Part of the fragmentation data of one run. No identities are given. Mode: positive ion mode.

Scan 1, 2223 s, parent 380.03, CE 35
309.94	22
310.92	39
311.91	100
313.03	13

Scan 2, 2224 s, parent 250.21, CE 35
101.12	5
115.00	29
117.00	13
172.99	100
174.03	9
174.99	6
230.94	5

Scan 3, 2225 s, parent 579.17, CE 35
287.18	6
432.98	100
434.04	6

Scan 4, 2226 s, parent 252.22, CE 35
175.08	6
207.11	100
208.01	7
211.10	8
233.15	5

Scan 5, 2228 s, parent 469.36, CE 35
235.14	51
307.17	44
322.26	22
325.14	23
381.66	26
387.59	27
409.05	54
412.92	33
421.95	24
424.26	24
425.09	29
427.37	29
448.88	23
450.15	39
451.22	100
452.08	37
453.08	47
458.93	24

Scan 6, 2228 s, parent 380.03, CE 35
310.09	23
311.11	47
311.99	100
312.99	12

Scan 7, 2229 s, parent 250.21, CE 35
101.02	5
114.94	32
117.05	12
173.01	100
174.04	13
175.05	6
230.92	6

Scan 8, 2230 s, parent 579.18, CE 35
287.13	6
432.96	100
434.01	6

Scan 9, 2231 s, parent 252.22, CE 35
175.20	6
207.09	100
208.07	9
211.02	10
233.10	6

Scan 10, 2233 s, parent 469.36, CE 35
221.10	28
235.32	63
307.12	85
309.07	29
380.42	33
395.10	27
409.06	26
422.61	31
425.32	50
426.87	41
433.24	44
438.02	31
439.81	25
449.95	87
451.00	100
452.05	54
453.15	38
459.52	47

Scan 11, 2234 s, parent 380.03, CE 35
309.96	18
310.94	43
311.96	100
313.05	12

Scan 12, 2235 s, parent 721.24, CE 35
311.15	28
323.14	47
325.19	9
335.16	9
341.03	8
345.11	7
347.16	7
365.22	10
401.25	9
435.09	7
443.10	8
523.13	23
541.12	25
559.10	100
589.13	8
690.93	9
702.05	9
703.20	10

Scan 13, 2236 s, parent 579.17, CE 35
287.10	7
432.96	100
433.94	5

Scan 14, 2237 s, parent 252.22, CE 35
175.07	6
207.08	100
210.97	5

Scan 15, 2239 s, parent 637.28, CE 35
195.23	10
213.06	37
230.96	7
248.96	13
302.94	5
311.12	37
388.96	18
406.77	35
424.79	100
460.95	31
522.34	13
523.32	6
525.21	7
581.16	61
582.22	16
617.09	5
618.16	9
619.11	9

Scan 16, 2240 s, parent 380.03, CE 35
309.96	24
311.02	43
311.98	100
313.01	11

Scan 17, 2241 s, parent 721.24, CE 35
291.19	9
311.13	34
323.16	48
325.31	12
335.17	9
340.98	7
347.25	6
353.22	8
365.14	8
401.27	7
419.05	6
443.25	7
505.06	8
523.03	22
541.10	26
559.01	100
588.82	9
701.13	11

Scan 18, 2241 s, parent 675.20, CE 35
297.23	5
349.05	100
631.13	11
657.08	7

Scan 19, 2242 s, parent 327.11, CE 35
177.06	100
283.10	21

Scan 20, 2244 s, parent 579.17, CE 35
287.11	8
433.02	100
433.97	8

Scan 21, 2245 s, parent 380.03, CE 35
309.98	27
311.01	43
311.98	100
312.95	13

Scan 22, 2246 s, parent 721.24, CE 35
311.15	24
323.19	36
325.28	10
335.28	11
340.88	8
345.02	7
347.26	6
365.07	9
401.26	8
419.13	7
443.18	8
504.98	6
523.16	18
541.21	16
559.02	100
588.98	10
691.04	9
701.03	7

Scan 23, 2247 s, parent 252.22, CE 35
175.10	7
207.07	100
208.23	10
211.02	6

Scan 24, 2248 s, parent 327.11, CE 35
177.13	100
283.10	8

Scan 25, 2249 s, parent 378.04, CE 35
307.95	6
309.24	30
309.98	100
310.97	12

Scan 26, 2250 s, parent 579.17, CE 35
287.10	11
432.99	100
434.05	10

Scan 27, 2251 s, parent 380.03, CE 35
309.95	20
310.92	42
311.92	100
312.92	11

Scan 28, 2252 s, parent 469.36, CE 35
177.24	39
201.14	31
235.30	75
271.03	43
290.99	37
293.13	31
305.24	28
306.14	52
307.20	55
394.81	23
421.80	39
422.93	31
425.05	36
433.06	45
449.58	30
450.35	39
451.02	100
452.05	47

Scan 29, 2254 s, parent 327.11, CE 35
177.10	100

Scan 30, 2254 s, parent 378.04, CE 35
308.00	6
309.08	19
309.95	100
310.93	13

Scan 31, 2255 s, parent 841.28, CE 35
287.13	100
432.94	100

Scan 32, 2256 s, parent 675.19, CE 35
349.10	100

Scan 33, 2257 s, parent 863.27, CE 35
431.18	19
717.18	100
718.20	36
719.19	5

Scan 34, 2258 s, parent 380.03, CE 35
310.01	16
311.01	47
311.95	100
312.95	13

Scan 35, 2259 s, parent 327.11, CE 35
177.09	100

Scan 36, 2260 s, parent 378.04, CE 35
307.95	6
309.16	23
309.92	100
311.03	14

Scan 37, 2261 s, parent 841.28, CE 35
287.12	99
432.95	100

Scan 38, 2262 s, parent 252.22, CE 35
175.06	4
207.05	100
208.08	6
211.12	5

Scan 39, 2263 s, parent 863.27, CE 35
431.19	19
717.17	100
718.21	32

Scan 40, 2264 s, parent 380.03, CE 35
309.98	16
311.09	49
312.01	100
313.08	12

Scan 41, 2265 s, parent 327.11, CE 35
177.07	100
283.21	4

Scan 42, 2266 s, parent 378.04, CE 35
308.05	4
309.25	23
309.99	100
311.05	13

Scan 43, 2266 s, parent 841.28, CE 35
287.09	95
433.00	100

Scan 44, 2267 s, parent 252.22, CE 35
175.12	4
207.04	100
208.07	10
211.06	6

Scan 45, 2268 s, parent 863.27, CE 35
431.19	20
717.14	100
718.15	31
719.21	6

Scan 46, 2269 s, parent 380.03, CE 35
309.97	16
310.93	42
311.93	100
313.00	12

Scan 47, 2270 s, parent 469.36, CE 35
201.08	21
235.21	29
269.02	14
291.17	37
293.13	31
304.07	100
305.06	15
395.30	49
422.97	30
424.07	23
427.00	15
432.91	19
438.18	29
440.24	26
450.20	15
451.16	53
452.08	21
459.93	16

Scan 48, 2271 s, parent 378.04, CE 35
307.93	5
309.22	27
309.98	100
311.03	13

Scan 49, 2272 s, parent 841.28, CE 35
287.15	89
432.93	100
695.18	4

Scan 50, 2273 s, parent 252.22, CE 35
175.08	7
207.05	100
208.14	11
211.00	11

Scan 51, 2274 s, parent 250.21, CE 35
101.09	6
114.99	33
117.07	13
172.98	100
174.00	12
175.01	7
231.04	6

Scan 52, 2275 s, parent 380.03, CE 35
310.02	21
311.04	44
311.98	100
312.96	13

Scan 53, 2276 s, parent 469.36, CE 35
201.16	23
235.32	65
269.12	20
286.09	16
293.20	24
304.21	100
305.30	26
306.32	17
395.06	43
421.98	18
423.03	22
424.21	18
425.15	19
439.54	19
449.94	24
451.18	59
452.24	29
458.71	43

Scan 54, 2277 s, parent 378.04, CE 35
307.95	4
309.11	22
309.94	100
310.93	13

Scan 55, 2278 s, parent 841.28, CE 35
287.16	88
432.96	100
695.01	6
765.14	4
821.26	5

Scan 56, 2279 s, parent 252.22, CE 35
175.12	6
207.09	100
208.16	12
211.02	8

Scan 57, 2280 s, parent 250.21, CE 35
101.02	4
115.00	32
117.03	13
172.97	100
173.98	10
174.94	7

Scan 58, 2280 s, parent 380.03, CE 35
309.94	17
310.93	40
311.91	100
312.99	13

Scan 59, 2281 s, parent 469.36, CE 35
235.30	100
304.09	29
337.26	24
338.17	24
381.45	24
395.10	23
423.07	31
424.23	26
425.12	25
427.19	23
433.15	22
440.57	19
450.05	80
450.90	33
451.63	54
452.38	39
453.25	37
458.99	40

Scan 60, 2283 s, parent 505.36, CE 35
271.19	100
325.06	17
328.52	14
342.75	16
343.42	15
406.61	13
408.60	12
430.93	25
458.33	17
459.14	34
460.19	17
462.75	12
463.85	14
468.29	13
469.21	16
486.09	45
487.09	54
488.79	12

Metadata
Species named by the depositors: Lotus japonicus
MS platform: LTQ-FT (Thermo Fisher Scientific)
Run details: tissue: leaf; organism: Lotus japonicus; ecotype: B-129
Study: Metabolic profiling of flavonoids in Lotus japonicus
Accession: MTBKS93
